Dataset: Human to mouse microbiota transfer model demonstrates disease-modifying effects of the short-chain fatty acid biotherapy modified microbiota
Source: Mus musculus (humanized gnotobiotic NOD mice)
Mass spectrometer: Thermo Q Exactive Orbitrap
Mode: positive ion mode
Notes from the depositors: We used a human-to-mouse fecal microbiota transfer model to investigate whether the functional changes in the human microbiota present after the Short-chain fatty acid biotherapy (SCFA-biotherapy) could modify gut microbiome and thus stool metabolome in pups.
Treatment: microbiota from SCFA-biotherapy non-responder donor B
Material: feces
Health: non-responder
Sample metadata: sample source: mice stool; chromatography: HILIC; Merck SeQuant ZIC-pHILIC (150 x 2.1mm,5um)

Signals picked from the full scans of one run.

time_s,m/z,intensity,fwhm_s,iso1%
932,262.1038,3.6e6,24,-
932,352.1605,3.3e6,18,-
932,234.0977,1.8e6,19,-
932,274.0923,1.6e6,25,-
932,276.1660,1.5e6,18,-
932,233.1135,1.0e6,10,-
933,332.1569,4.9e6,17,-
933,129.0549,3.5e6,23,-
933,283.1408,1.5e6,15,-
933,263.1243,1.4e6,13,-
933,254.0696,1.3e6,20,-
934,302.1345,2.2e6,13,-
934,291.1551,2.1e6,35,-
934,368.1939,1.0e6,9,-
935,219.0271,4.1e6,13,11
935,110.0602,1.9e6,26,-
935,469.2037,1.9e6,26,-
935,318.1666,1.2e6,18,-
935,224.0669,1.1e6,13,-
936,280.1393,3.4e6,18,-
936,111.0442,1.6e6,21,-
936,406.2192,1.2e6,15,-
936,248.1609,1.0e6,15,-
937,220.0821,2.7e6,19,-
937,185.0773,1.8e6,40,-
937,184.0280,1.5e6,13,-
937,186.0747,1.1e6,15,-
938,319.1491,3.3e6,18,-
938,285.1445,2.2e6,14,-
938,333.1777,1.9e6,27,27
938,452.2147,1.6e6,15,-
938,205.1189,1.4e6,20,-
938,302.0993,1.4e6,26,-
938,421.1929,1.3e6,14,-
938,191.0669,1.2e6,17,-
939,365.1060,1.6e6,41,-
939,375.1174,1.4e6,16,-
940,288.1201,2.0e6,14,-
940,316.1870,1.5e6,15,-
940,272.1604,1.3e6,14,-
940,241.1188,1.2e6,18,-
940,449.1887,1.2e6,34,-
940,359.1430,1.1e6,13,-
940,297.0966,4.2e6,16,-
940,264.6192,4.1e6,15,31
940,382.1719,2.6e6,26,-
940,418.2301,1.8e6,17,-
940,281.1224,1.7e6,14,-
940,310.1502,1.6e6,29,-
940,150.0765,1.4e6,13,-
940,304.1511,1.3e6,17,-
940,343.1871,1.1e6,12,-
941,238.0927,5.0e6,22,-
941,287.1362,2.7e6,19,-
941,195.0294,2.5e6,16,-
941,327.1551,1.4e6,34,-
942,278.0874,2.0e6,15,-
942,246.1089,1.8e6,16,-
943,231.0982,2.4e6,15,-
944,269.1864,2.6e6,55,-
944,206.1029,1.4e6,18,-
944,340.1875,1.2e6,29,-
944,528.2309,1.0e6,16,-
945,134.0815,5.5e6,15,7
945,360.1768,4.5e6,16,21
945,408.1658,1.2e6,20,-
946,445.1935,3.8e6,24,32
947,342.1663,3.5e6,19,17
948,398.1328,2.7e6,16,-
948,324.1294,2.6e6,16,-
948,290.0874,2.1e6,17,-
949,406.1465,1.2e6,15,-
949,361.1581,1.2e6,15,-
950,367.1142,2.3e6,16,25
950,244.1660,1.1e6,49,-
951,399.1451,4.2e6,23,-
951,235.0928,1.6e6,25,-
951,144.1023,1.0e6,34,-
951,222.6142,1.6e6,16,-
951,244.1297,1.4e6,15,-
951,232.0820,1.3e6,17,-
951,258.1452,1.1e6,12,-
951,312.1562,1.1e6,13,-
952,444.2209,1.6e6,13,35
952,354.1667,1.1e6,19,-
953,311.1607,5.4e6,15,-
953,113.0711,2.3e6,14,-
953,233.1250,1.2e6,15,-
953,225.1241,1.0e6,15,-
954,317.1459,5.3e6,16,-
954,198.0855,3.8e6,14,-
954,273.1200,2.8e6,17,-
954,177.1003,1.0e6,15,-
955,127.0687,2.7e6,13,-
955,370.1730,2.3e6,18,-
955,278.1868,1.4e6,27,-
955,330.1185,1.4e6,17,33
955,296.1612,1.3e6,15,-
955,326.1452,1.3e6,41,-
955,261.1200,1.2e6,19,-
955,392.1306,1.1e6,21,-
955,554.2356,1.0e6,14,-
956,287.1234,1.1e6,17,-
956,344.1567,1.1e6,14,-
957,360.1495,4.1e6,62,-
957,339.1548,1.7e6,12,-
957,434.2139,1.4e6,24,-
957,324.1923,1.2e6,13,-
958,298.1038,3.2e6,27,13
959,332.1567,3.4e6,15,16
959,276.1670,2.1e6,16,-
959,337.1982,1.4e6,26,-
960,261.1564,1.8e6,16,-
960,452.1759,1.4e6,18,-
960,219.1541,1.3e6,18,-
960,275.1727,1.1e6,13,-
961,325.1489,1.1e6,15,-
962,351.2126,5.2e6,30,-
962,472.2083,3.1e6,38,34
962,393.1869,1.2e6,15,-
962,295.1502,1.0e6,14,-
962,341.1227,5.3e6,16,10
962,310.1765,1.9e6,18,23
962,390.1995,1.1e6,26,-
962,366.1302,1.0e6,18,-
962,263.1757,9.9e5,38,-
963,289.1148,2.0e6,20,-
963,448.2046,1.6e6,51,-
963,486.1826,1.5e6,39,-
964,381.0799,3.4e6,43,-
964,307.0962,2.0e6,16,-
964,339.1069,1.0e6,27,-
965,271.1287,2.1e6,14,-
965,248.1608,1.5e6,16,-
965,314.1841,1.3e6,13,-
966,319.1620,4.0e6,16,-
966,364.1704,1.0e6,11,52
967,233.1501,3.7e6,15,-
967,257.1502,3.3e6,21,-
967,294.1308,1.4e6,22,-
967,352.2160,1.4e6,13,-
967,279.1708,1.2e6,46,-
967,307.1502,1.1e6,26,-
968,417.1866,3.0e6,24,23
968,270.1452,1.4e6,26,-
968,171.1496,1.3e6,29,-
968,437.1883,1.1e6,26,-
968,335.1595,1.1e6,34,-
970,351.1769,4.0e6,48,-
970,221.0773,2.1e6,19,-
971,291.1546,2.0e6,20,-
971,288.0760,1.3e6,15,-
972,338.1842,1.1e6,14,-
974,261.1448,2.1e6,15,-
974,389.1332,1.2e6,26,-
974,192.1388,1.2e6,63,-
975,98.0602,4.5e6,14,-
975,407.2294,2.9e6,17,25
975,463.2043,2.4e6,96,-
975,343.1614,1.5e6,20,-
975,361.1587,2.8e6,17,30
977,345.1060,1.5e6,19,-
978,404.2146,3.8e6,31,-
978,395.2020,1.4e6,19,34
978,309.1297,1.3e6,22,-
978,233.1136,1.1e6,13,-
979,271.1408,5.1e6,17,27
979,334.1614,4.7e6,21,-
979,285.1568,1.7e6,18,-
979,372.1166,1.3e6,20,-
979,402.2015,1.1e6,28,-
980,197.0984,2.2e6,16,25
980,325.1609,2.1e6,22,-
982,246.1273,1.9e6,72,-
983,205.1189,1.1e6,15,-
983,355.1013,1.0e6,13,-
984,326.0495,2.9e6,96,-
984,264.0719,2.3e6,15,-
984,262.1513,1.6e6,17,-
984,234.1454,1.2e6,13,-
985,327.1067,4.3e6,16,14
985,267.1351,1.2e6,11,-
987,317.1461,4.3e6,18,-
987,284.1222,1.4e6,13,-
987,416.2150,1.3e6,18,-
988,219.0981,1.4e6,14,-
988,234.1089,1.3e6,19,-
988,456.2138,1.2e6,37,-
988,239.1506,1.1e6,29,-
988,278.0874,1.7e6,18,-
988,261.0488,1.5e6,19,-
988,299.1502,1.0e6,15,-
989,168.0296,4.0e6,19,-
989,303.1777,1.2e6,13,-
989,359.1812,1.0e6,10,-
990,275.1723,1.3e6,17,-
990,366.1879,1.0e6,26,-
991,148.0971,3.0e6,52,-
991,329.1562,2.7e6,38,-
992,253.1187,1.0e6,15,-
993,377.1550,3.0e6,14,18
993,329.0980,2.7e6,15,-
993,301.1164,1.4e6,21,-
993,335.1008,1.1e6,13,-
995,391.1468,1.1e6,17,-
996,370.2170,2.6e6,17,14
996,94.9297,2.4e6,24,-
997,205.0825,2.1e6,17,-
997,246.1090,1.1e6,17,-
998,303.1697,1.0e6,33,-
999,276.1549,2.3e6,17,-
1000,393.2138,2.8e6,17,27
1000,471.2195,1.3e6,25,-
1000,349.1244,1.2e6,18,-
1001,543.1334,1.5e6,40,-
1002,176.8758,2.7e6,35,-
1003,230.6117,1.2e6,18,-
1003,344.1819,1.0e6,17,-
1004,94.9297,2.8e6,24,-
1004,160.9018,2.4e6,41,-
1006,205.1190,1.4e6,22,-
1006,310.1762,1.1e6,16,-
1007,350.1458,2.1e6,41,-
1007,286.1517,1.4e6,17,-
1008,250.0514,5.1e6,76,9
1008,218.0430,3.6e6,36,-
1008,304.1617,1.7e6,17,-
1010,257.0902,4.5e6,13,10
1010,202.1318,2.4e6,15,-
1011,247.1050,1.5e6,14,-
1011,130.0865,1.0e6,16,-
1011,132.1022,2.9e6,26,-
1012,347.2293,2.4e6,16,-
1012,160.1336,1.0e6,24,-
1013,522.2036,2.7e6,38,-
1013,320.1097,2.2e6,16,17
1013,285.0964,1.6e6,13,-
1015,144.0658,4.1e6,43,-
1015,584.1593,1.8e6,29,-
1015,191.1395,1.1e6,19,-
1017,232.1410,4.9e6,20,-
1017,287.1011,1.6e6,26,-
1017,277.1034,1.3e6,13,-
1017,244.1295,1.2e6,17,-
1018,437.2401,2.1e6,18,-
1019,227.1142,1.8e6,17,-
1019,309.0866,1.4e6,17,-
1020,285.1813,1.3e6,49,-
1020,717.4677,1.3e6,65,-
1020,319.2330,1.2e6,4,-
1020,308.1285,1.0e6,11,-
1021,233.1502,1.5e6,16,-
1021,389.1919,1.3e6,13,-
1021,273.1564,1.1e6,15,-
1021,190.1191,1.8e6,14,-
1022,490.1802,1.1e6,22,-
1022,287.1428,1.1e6,27,-
1022,457.2038,1.0e6,16,-
1023,265.1298,5.2e6,21,-
1023,399.2246,4.7e6,17,30
1023,327.1472,3.2e6,17,-
1023,319.2117,2.3e6,12,-
1023,204.1348,1.6e6,15,-
1023,198.1606,1.2e6,22,-
1024,319.2007,4.4e6,13,-
1024,395.0735,3.1e6,15,-
1024,363.1513,2.0e6,18,-
1024,449.2401,1.8e6,20,-
1024,684.2557,1.6e6,32,-
1024,235.1292,1.2e6,15,-
1025,379.0999,2.3e6,18,-
1025,491.3002,1.9e6,51,-
1025,319.0104,1.1e6,5,-
1026,347.1677,4.4e6,15,21
1026,675.2693,2.6e6,12,-
1026,279.1556,2.0e6,35,-
1026,301.0434,1.4e6,10,-
1027,345.1642,1.7e6,16,-
1027,362.1691,1.6e6,24,-
1027,343.1871,1.2e6,20,-
1028,323.1558,1.6e6,14,-
1028,491.2408,1.4e6,14,-
1028,659.2961,1.3e6,14,-
1028,377.1305,1.3e6,21,-
1028,423.1361,1.1e6,20,-
1029,319.1309,3.9e6,15,-
1029,319.0983,2.8e6,5,-
1029,530.2499,1.1e6,19,-
1029,421.1929,1.1e6,23,-
1029,516.2052,1.0e6,19,-
1030,293.1712,3.6e6,14,-
1030,319.2354,1.6e6,12,-
1031,319.1926,2.7e6,15,-
1031,391.1471,1.2e6,19,-
1031,160.0845,1.0e6,14,-
1032,272.1358,4.3e6,15,-
1033,390.1990,2.9e6,22,22
1033,335.1564,2.6e6,16,-
1033,521.2465,1.3e6,17,-
1034,255.1706,4.1e6,59,18
1034,216.6142,1.5e6,13,-
1034,369.1774,1.4e6,23,-
1034,405.1972,1.1e6,20,-
1035,391.1835,1.8e6,20,-
1036,146.1542,3.1e6,25,-
1037,222.1088,2.5e6,15,-
1039,387.1618,1.6e6,22,-
1039,209.1395,1.0e6,19,-
1039,491.2475,1.0e6,19,-
1040,453.2062,2.8e6,29,31
1040,278.0875,1.0e6,16,-
1041,344.1565,3.2e6,14,-
1041,277.1759,2.2e6,50,-
1042,347.1225,1.6e6,19,20
1042,326.1453,1.2e6,46,-
1043,425.2140,3.1e6,19,-
1043,365.1670,2.3e6,18,23
1045,413.1228,1.3e6,17,-
1045,160.0760,1.1e6,72,-
1046,198.1130,1.0e6,47,-
1047,400.2080,3.4e6,16,23
1047,422.1704,2.9e6,28,-
1047,386.1928,1.1e6,15,-
1049,329.1568,2.6e6,15,-
1050,160.0972,3.0e6,44,-
1050,299.1723,1.4e6,25,-
1051,383.1236,3.2e6,18,-
1051,97.9914,2.4e6,175,-
1051,346.1766,2.0e6,32,-
1052,178.1078,1.6e6,33,-
1052,359.2173,1.2e6,46,-
1054,181.1339,1.1e6,40,-
1055,173.1653,1.1e6,36,-
1055,264.1636,1.0e6,34,-
1056,291.1553,5.1e6,33,-
1056,349.1359,1.3e6,20,-
1056,405.2189,1.1e6,20,-
1058,277.1035,2.0e6,15,-
1058,438.2086,1.2e6,17,-
1059,267.1569,1.5e6,22,-
1060,238.0384,4.2e6,15,-
1060,243.0745,1.9e6,16,15
1061,227.1007,2.0e6,15,-
1061,263.0877,1.6e6,18,-
1061,342.1393,1.1e6,32,-
1063,335.1567,2.7e6,17,19
1065,325.1606,1.2e6,44,-
1065,405.1743,1.1e6,18,-
1067,424.1924,1.7e6,21,-
1068,392.1802,1.1e6,47,-
1069,138.1029,3.0e6,31,10
1069,228.6142,1.7e6,18,-
1069,379.1829,1.5e6,21,-
1069,471.2195,1.2e6,45,-
1070,269.1419,3.5e6,22,38
1070,391.1831,2.5e6,21,-
1071,307.1619,2.3e6,14,-
1071,262.1403,1.2e6,18,-
1072,295.2019,1.1e6,24,-
1073,456.2206,5.0e6,22,28
1073,260.1372,1.0e6,20,-
1074,248.0769,2.6e6,15,15
1074,416.2028,1.6e6,14,-
1075,249.1449,1.6e6,14,-
1075,233.1249,1.5e6,12,-
1075,237.1602,1.4e6,23,-
1078,290.1464,2.7e6,16,-
1078,148.1114,2.5e6,9,12
1080,148.0849,1.2e6,24,-
1081,351.1765,4.8e6,26,22
1081,148.1533,3.5e6,3,-
1081,148.1174,2.2e6,19,-
1081,148.1824,1.0e6,11,-
1082,148.1210,4.3e6,22,-
1082,294.1814,4.1e6,27,21
1082,242.1868,1.6e6,36,-
1083,295.1504,2.1e6,36,31
1083,147.1130,1.2e6,24,-
1084,348.1921,2.4e6,27,23
1084,396.1866,1.2e6,57,-
1084,149.1309,2.2e6,23,-
1084,324.6793,1.7e6,23,-
1084,381.1871,1.4e6,14,-
1086,148.1136,3.3e6,10,-
1087,220.1548,3.7e6,30,15
1087,254.1502,3.1e6,23,-
1087,200.1287,1.0e6,38,-
1089,148.1496,2.8e6,14,-
1090,116.0820,3.1e6,54,-
1090,148.1565,3.0e6,13,-
1090,97.9914,2.8e6,38,-
1090,376.1833,1.4e6,20,-
1090,275.1358,1.0e6,16,-
1091,323.1969,2.3e6,25,-
1091,276.1960,1.6e6,124,-
1092,310.0755,1.1e6,53,-
1092,190.1079,1.1e6,62,-
1092,216.6323,1.1e6,13,-
1094,383.1231,1.4e6,18,-
1095,148.1097,1.3e6,6,-
